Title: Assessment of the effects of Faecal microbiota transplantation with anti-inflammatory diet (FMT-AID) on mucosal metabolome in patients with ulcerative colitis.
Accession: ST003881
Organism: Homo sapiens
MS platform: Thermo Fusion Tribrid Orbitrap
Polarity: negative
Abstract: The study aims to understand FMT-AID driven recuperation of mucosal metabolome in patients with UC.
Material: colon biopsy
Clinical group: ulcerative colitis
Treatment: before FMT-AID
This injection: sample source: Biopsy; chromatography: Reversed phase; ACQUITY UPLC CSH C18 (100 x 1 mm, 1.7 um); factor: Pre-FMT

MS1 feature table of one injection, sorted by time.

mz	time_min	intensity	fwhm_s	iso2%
239.0598	9.44	1.7e4	14	-
100.9353	9.44	1.0e4	7	-
118.9326	9.44	1.0e4	20	-
227.0481	9.47	1.1e5	7	-
403.1895	9.47	6.4e4	7	-
430.2082	9.47	5.8e4	7	-
185.1183	9.47	3.6e4	12	-
91.0129	9.47	3.4e4	66	-
420.2238	9.47	2.7e4	7	-
223.1341	9.47	2.2e4	16	-
372.9017	9.47	1.6e4	14	-
218.9635	9.47	1.2e4	21	-
100.9258	9.47	1.2e4	12	-
243.9469	9.47	7.8e3	7	-
187.1339	9.50	1.0e5	9	-
256.1919	9.50	7.5e4	7	-
464.2766	9.50	7.0e4	9	-
191.1077	9.50	5.7e4	9	-
394.2965	9.50	4.7e4	7	-
795.5034	9.50	3.9e4	7	-
105.0623	9.50	3.2e4	7	-
311.1860	9.50	2.8e4	11	-
384.9356	9.50	2.6e4	18	-
105.0634	9.50	1.6e4	7	-
417.9684	9.50	1.6e4	7	-
452.9232	9.50	1.4e4	11	-
422.5517	9.50	1.4e4	7	-
299.9192	9.50	1.3e4	14	-
785.4747	9.53	1.0e5	9	35
686.4213	9.53	6.3e4	11	-
316.9480	9.53	6.1e4	70	-
700.4369	9.53	5.5e4	11	-
672.4053	9.53	2.4e4	9	-
446.9057	9.53	2.2e4	12	-
714.4531	9.53	1.7e4	9	-
462.2602	9.53	1.3e4	7	-
285.1709	9.53	9.6e3	37	-
514.8931	9.53	9.2e3	9	-
668.4286	9.56	1.0e5	5	-
315.1815	9.56	4.3e4	11	-
211.1340	9.56	3.2e4	11	-
640.4011	9.56	2.5e4	9	-
331.1917	9.56	2.2e4	12	-
486.2282	9.56	1.9e4	9	-
377.1583	9.58	9.6e4	7	-
227.1290	9.58	7.8e4	12	-
221.1547	9.58	7.7e4	7	-
378.9186	9.58	5.2e4	20	-
355.1763	9.58	4.6e4	7	-
283.1917	9.58	1.6e4	21	-
135.0450	9.58	8.2e3	14	-
397.2596	9.61	9.2e4	16	-
469.2267	9.61	8.6e4	78	-
329.1527	9.61	6.5e4	7	-
377.2335	9.61	6.1e4	11	-
210.0772	9.61	5.6e4	7	-
528.2633	9.61	3.2e4	75	-
90.9936	9.61	3.1e4	20	-
397.2057	9.61	3.0e4	71	-
337.1660	9.61	2.6e4	7	-
209.1547	9.61	2.2e4	12	-
493.2245	9.61	2.1e4	71	-
487.2372	9.61	1.9e4	78	-
485.2218	9.61	1.8e4	121	-
376.1882	9.61	1.7e4	155	-
279.1604	9.61	1.7e4	9	-
287.1865	9.61	1.6e4	11	-
413.1643	9.61	1.6e4	94	-
238.9318	9.61	1.5e4	7	-
262.9119	9.61	1.3e4	27	-
473.2491	9.61	1.3e4	25	-
184.9159	9.61	1.2e4	25	-
553.2849	9.61	1.0e4	7	-
369.1839	9.64	6.0e4	7	-
233.1184	9.64	5.5e4	7	-
280.0828	9.64	4.9e4	7	-
339.1815	9.64	3.0e4	7	-
325.2020	9.64	2.9e4	9	-
146.9658	9.64	2.4e4	11	-
392.2080	9.64	1.7e4	37	-
338.2338	9.64	1.4e4	11	-
394.8907	9.64	1.2e4	14	-
399.1486	9.64	1.1e4	55	-
294.9537	9.64	9.9e3	14	-
451.2702	9.67	4.6e4	9	-
405.2648	9.67	4.4e4	7	-
207.0122	9.67	2.9e4	143	-
411.2753	9.67	2.1e4	9	-
330.8992	9.67	8.9e3	18	-
343.1399	9.70	6.2e4	7	-
255.1603	9.70	5.1e4	9	-
255.1214	9.70	4.8e4	7	-
506.3252	9.70	4.3e4	27	-
426.2264	9.70	3.2e4	93	-
491.2290	9.70	3.1e4	7	-
327.2182	9.70	2.6e4	13	-
413.2007	9.70	2.1e4	121	-
427.1798	9.70	1.2e4	64	-
529.2842	9.70	1.2e4	9	-
145.0869	9.70	1.1e4	14	-
